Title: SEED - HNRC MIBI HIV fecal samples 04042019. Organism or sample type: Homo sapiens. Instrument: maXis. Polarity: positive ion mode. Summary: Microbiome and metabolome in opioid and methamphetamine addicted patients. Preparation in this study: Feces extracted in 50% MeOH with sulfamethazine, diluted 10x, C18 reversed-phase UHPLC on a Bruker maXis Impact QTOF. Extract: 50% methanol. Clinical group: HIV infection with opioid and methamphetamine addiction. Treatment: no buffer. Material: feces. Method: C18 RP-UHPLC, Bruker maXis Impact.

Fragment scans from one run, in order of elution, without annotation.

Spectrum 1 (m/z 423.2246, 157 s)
strong (>30%): 423.220
medium (5-30%): 84.079 120.081 129.103 130.087 132.104 136.075 150.080 193.094 263.143 325.192

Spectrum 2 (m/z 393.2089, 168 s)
strong (>30%): 393.209
medium (5-30%): 72.081 84.044 110.071 120.079 136.076 159.092 166.087 201.123 231.112 234.111
weak (<5%): 84.080 86.097 88.040 104.051 116.071 121.084 126.093 129.101 130.066 132.079 150.090 155.115 173.127 175.124 200.138 229.116 235.144 277.121 331.181

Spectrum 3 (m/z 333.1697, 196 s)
strong (>30%): 86.096 103.054 108.077 110.069 120.080 126.093 131.046 143.119 162.090 166.084 168.102 180.102 237.124 243.116 259.104 331.163

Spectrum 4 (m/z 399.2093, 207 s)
strong (>30%): 399.209
medium (5-30%): 305.158 349.183 374.186 374.688 393.209 396.200 396.703 397.202
weak (<5%): 89.061 133.085 145.016 163.027 189.042 207.053 217.103 233.070 234.073 245.072 261.132 263.080 264.123 273.131 277.096 289.093 307.107 317.157 331.171 352.175 352.675 361.183 375.192 397.701

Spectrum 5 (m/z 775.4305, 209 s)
strong (>30%): 775.430
weak (<5%): 775.290

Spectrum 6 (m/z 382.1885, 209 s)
strong (>30%): 382.188
medium (5-30%): 120.081 121.086 161.063 174.073 180.104 223.104 289.120 305.155 347.168 379.680
weak (<5%): 72.081 126.090 130.087 133.082 193.063 349.180

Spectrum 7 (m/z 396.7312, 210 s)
strong (>30%): 84.079 110.072 124.075 133.086 136.073 164.070 180.102 189.046 205.088 207.049 233.070 233.102 261.136 271.122 272.118 277.096 290.069 321.129 343.116 349.184 374.187 375.190 393.204

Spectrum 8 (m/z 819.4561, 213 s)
strong (>30%): 819.456
weak (<5%): 133.085

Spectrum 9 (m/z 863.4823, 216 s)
strong (>30%): 863.482
weak (<5%): 861.384

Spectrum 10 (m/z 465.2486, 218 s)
strong (>30%): 465.248
medium (5-30%): 462.240 462.741
weak (<5%): 89.059 133.085 177.111 189.043 217.105 233.069 251.081 261.128 277.095 305.156 317.156 349.183 361.184 393.209 405.210 437.235 438.238 440.227 440.729 449.236 463.244 463.742

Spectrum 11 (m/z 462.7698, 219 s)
strong (>30%): 89.059 133.085 177.111 189.042 233.070 305.158 349.184 393.208 405.210 437.234 440.226 449.234
medium (5-30%): 163.026 180.103 207.055 251.079 261.130 263.079 277.094 317.161 321.123 321.156 361.181 375.194 418.215 419.224 438.238 440.725

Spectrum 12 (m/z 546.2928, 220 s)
strong (>30%): 546.292
medium (5-30%): 543.285 543.787
weak (<5%): 89.060 133.085 180.103 206.115 305.154 361.188 393.212 404.221 437.229 521.274 523.271 544.284 544.788

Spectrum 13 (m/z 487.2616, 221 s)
strong (>30%): 487.261
medium (5-30%): 484.253 484.755
weak (<5%): 89.060 133.084 189.044 233.069 261.130 277.096 305.155 349.182 361.183 393.208 394.213 405.209 437.235 449.234 462.239 462.740 481.261 485.255 485.754

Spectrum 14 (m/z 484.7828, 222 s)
strong (>30%): 89.059 133.084 180.101 233.069 277.095 305.157 349.185 361.184 393.209 405.209 437.235 449.236 462.240 462.745 481.260
medium (5-30%): 177.112 189.042 202.083 207.052 251.080 261.132 350.183 438.234 482.261

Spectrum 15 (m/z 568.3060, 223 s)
strong (>30%): 568.306
medium (5-30%): 565.297 565.800
weak (<5%): 89.060 133.085 177.112 180.100 305.156 405.208 543.284 564.794 566.301 566.797

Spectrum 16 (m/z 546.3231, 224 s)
strong (>30%): 509.275 509.776
medium (5-30%): 89.060 133.085 510.278 510.777
weak (<5%): 180.102

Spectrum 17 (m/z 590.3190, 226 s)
strong (>30%): 590.318
medium (5-30%): 587.310
weak (<5%): 89.060 133.085 180.100 217.103 261.130 305.160 349.178 393.210 468.249 565.301 586.799 587.813 588.312 588.813

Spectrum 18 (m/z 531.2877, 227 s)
strong (>30%): 531.287
medium (5-30%): 528.279
weak (<5%): 89.059 133.085 349.181 393.210 437.236 449.235 481.262 493.262 525.286 528.781 529.282

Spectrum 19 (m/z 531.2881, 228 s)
strong (>30%): 531.288
medium (5-30%): 528.279
weak (<5%): 89.059 133.085 305.159 349.183 393.209 437.236 449.236 481.261 493.262 506.262 525.287 528.782 529.282

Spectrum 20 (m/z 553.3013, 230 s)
strong (>30%): 553.301
medium (5-30%): 550.292
weak (<5%): 89.060 133.086 393.210 437.235 481.261 493.262 525.289 537.286 550.794 551.294

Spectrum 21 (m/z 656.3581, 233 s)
strong (>30%): 656.359
medium (5-30%): 653.349
weak (<5%): 89.060 133.085 177.111 180.101 261.130 305.158 349.185 393.207 437.240 481.265 652.846 653.851 654.352

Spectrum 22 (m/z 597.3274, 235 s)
strong (>30%): 597.327
weak (<5%): 89.059 133.085 177.111 393.211 437.232 481.261 525.284 537.288 569.314 581.313 594.318 594.821 595.326

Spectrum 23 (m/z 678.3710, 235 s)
strong (>30%): 678.371
medium (5-30%): 675.363
weak (<5%): 89.060 133.085 177.111 261.130 305.161 349.186 393.209 437.238 481.262 525.292 569.312 674.356 674.857 675.864 676.365 676.860

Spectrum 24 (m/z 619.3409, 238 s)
strong (>30%): 540.006 619.341
medium (5-30%): 331.954 393.970 413.978 415.971 455.990 475.995 477.989 558.018
weak (<5%): 133.085 289.944 351.959 353.955 373.963 457.985 541.007 616.334 617.337

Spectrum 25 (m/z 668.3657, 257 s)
strong (>30%): 668.367
medium (5-30%): 150.092 275.176 276.177 376.185 525.271 624.377 665.029 665.363
weak (<5%): 120.082 126.090 168.103 180.098 205.093 207.115 277.182 293.186 332.203 345.140 345.181 445.161 470.265 506.255 508.269 526.272 543.284 595.345 596.357 622.030 625.372 649.321 650.362 664.694 665.697 666.039 666.327

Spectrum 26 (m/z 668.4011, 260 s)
strong (>30%): 233.128 317.186 358.215 376.222 650.396
medium (5-30%): 166.085 180.100 191.122 192.101 194.118 209.125 216.100 234.129 251.138 303.172 305.183 316.200 318.188 334.212 335.216 345.175 359.217 377.226 383.198 412.135 445.158 470.261 508.280 509.280 525.300 595.355 596.349 622.033 633.368 651.395 665.351

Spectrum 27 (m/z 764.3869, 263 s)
strong (>30%): 764.387
medium (5-30%): 347.131 381.182 399.188 439.190 470.188 492.249 595.344 617.328 639.303 640.310 762.367
weak (<5%): 180.099 202.083 290.146 303.132 303.170 315.168 343.158 344.171 382.180 440.185 460.209 472.223 514.222 522.284 593.351 596.355 618.337 720.414 721.400 744.371 745.355 746.372 761.391 761.433

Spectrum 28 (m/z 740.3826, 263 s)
strong (>30%): 323.124 324.111 448.205 595.346
medium (5-30%): 168.102 180.101 250.105 252.122 262.108 263.108 278.101 293.185 303.173 305.112 305.185 306.100 325.115 377.205 434.224 449.196 470.263 596.354
weak (<5%): 126.092 181.105 232.094 260.087 277.123 288.084 294.187 331.205 345.180 378.210 468.250 471.266

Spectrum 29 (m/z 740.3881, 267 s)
strong (>30%): 323.123 448.212
medium (5-30%): 180.102 250.105 260.090 262.110 277.116 278.104 293.186 303.165 305.111 306.095 324.125 449.208 468.253 470.266 595.348 596.352 740.396
weak (<5%): 168.097 245.090 279.114 301.154 377.209 595.263

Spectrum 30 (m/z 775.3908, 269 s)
strong (>30%): 286.143 303.170 411.227 595.349
medium (5-30%): 180.101 226.122 268.132 287.149 296.128 304.172 340.120 343.160 344.171 345.177 351.211 358.130 412.229 421.212 422.215 468.249 470.266 471.272 588.310 596.355
weak (<5%): 297.131 395.231 463.225 469.255 483.207 593.335 653.321 713.388

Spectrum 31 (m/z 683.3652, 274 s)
strong (>30%): 194.117 266.102 303.170
medium (5-30%): 126.091 204.101 220.096 267.105 293.186 304.173 319.201 329.186 391.185 595.346
weak (<5%): 168.102 195.121 320.206 345.180 392.187

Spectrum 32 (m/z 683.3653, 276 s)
strong (>30%): 266.102 303.170
medium (5-30%): 126.091 192.102 194.118 204.101 220.097 267.105 268.115 293.185 304.172 319.202 329.183 345.181 391.185 595.348
weak (<5%): 168.102 180.100 248.092 320.205 470.266 631.346

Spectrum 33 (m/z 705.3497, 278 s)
strong (>30%): 180.101 303.171 325.151 341.182 351.169 617.334 643.346
medium (5-30%): 204.103 216.101 226.081 301.150 304.167 307.176 315.167 316.174 326.156 327.164 342.184 404.222 413.172 492.245 493.257 548.211 618.333 644.021 644.350 645.347 667.291
weak (<5%): 148.072 168.102 279.134 305.180 367.165 405.224 470.265 593.331

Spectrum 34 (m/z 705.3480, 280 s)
strong (>30%): 303.171 325.151 341.182 351.168 643.350
medium (5-30%): 148.072 180.103 202.079 216.098 292.119 301.153 304.173 307.181 315.167 316.178 326.155 342.186 352.168 367.170 413.167 492.247 593.336 595.349 617.328 618.334 644.002 644.341 702.342 705.338
weak (<5%): 226.082 468.243 594.332

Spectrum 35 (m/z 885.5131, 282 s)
strong (>30%): 468.249 885.514
medium (5-30%): 180.100 343.166 344.167 466.232 593.333 594.334 760.426 761.431 883.492
weak (<5%): 303.170 456.246 467.240 469.253 470.261 581.333 582.340 590.310 591.310 595.341 596.340 597.357 634.321 635.347 758.420 759.412 762.426 763.467

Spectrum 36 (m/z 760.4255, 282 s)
strong (>30%): 343.164 468.253 758.413 760.425
medium (5-30%): 120.081 168.100 180.101 268.135 270.147 275.174 276.178 280.132 301.152 303.169 305.185 344.169 345.177 456.207 461.246 469.256 470.269 471.269 595.351 596.352 714.422
weak (<5%): 140.065 166.090 508.230 633.296 740.406 757.397

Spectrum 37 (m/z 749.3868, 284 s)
strong (>30%): 332.122 499.221 624.306 749.388
medium (5-30%): 180.102 333.128 334.140 457.201 459.211 481.207 500.222 606.292 617.328 625.309
weak (<5%): 413.217 595.345 626.291 689.375

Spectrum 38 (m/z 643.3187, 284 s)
strong (>30%): 180.102 303.170 327.172 500.223
medium (5-30%): 126.091 150.092 181.104 210.131 257.165 259.148 275.174 299.138 301.157 304.174 305.182 328.173 329.190 330.186 335.145 351.227 375.136 376.140 384.226 412.223 472.245 473.252 501.224 643.320
weak (<5%): 133.086 168.103 210.053 228.157 276.179 367.158 429.171 435.221

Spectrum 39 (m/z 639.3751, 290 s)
strong (>30%): 222.112 303.169 347.196
medium (5-30%): 126.091 134.096 180.103 194.116 204.103 223.117 293.186 301.157 304.172 345.181 348.196
weak (<5%): 168.101 329.191 500.225

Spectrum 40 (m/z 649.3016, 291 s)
strong (>30%): 297.157 315.167 649.300
medium (5-30%): 180.102 181.102 293.183 298.163 316.171 331.145 343.095 349.111 357.121 361.104 490.223 647.291
weak (<5%): 234.110 295.145 305.186 508.191 522.195 526.290 616.319
